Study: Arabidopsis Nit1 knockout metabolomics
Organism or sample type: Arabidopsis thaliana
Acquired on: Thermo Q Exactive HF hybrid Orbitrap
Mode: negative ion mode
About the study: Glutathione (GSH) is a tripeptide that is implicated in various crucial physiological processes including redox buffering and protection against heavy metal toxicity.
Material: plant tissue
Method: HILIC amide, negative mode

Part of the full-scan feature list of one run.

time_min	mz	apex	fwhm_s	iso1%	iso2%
14.67	133.0132	5.2e5	5	-	-
14.67	116.9274	4.5e5	7	-	-
14.68	91.0024	1.8e6	11	-	-
14.69	121.9429	2.3e5	1	-	-
14.74	121.9429	2.8e5	4	-	-
14.77	134.8938	2.6e5	2	-	-
14.78	121.9429	3.0e5	2	-	-
14.78	101.9325	2.1e5	11	-	-
14.80	115.9196	5.7e5	12	-	-
14.80	133.0131	5.5e5	2	-	-
14.82	133.0132	5.1e5	3	-	-
14.84	119.9458	9.3e5	3	-	-
14.84	162.9390	4.5e5	7	-	-
14.84	116.9274	4.0e5	3	-	-
14.87	115.9196	5.7e5	3	-	-
14.87	116.9274	4.0e5	3	-	-
14.88	91.0024	1.8e6	4	-	-
14.98	94.9238	1.9e5	6	-	-
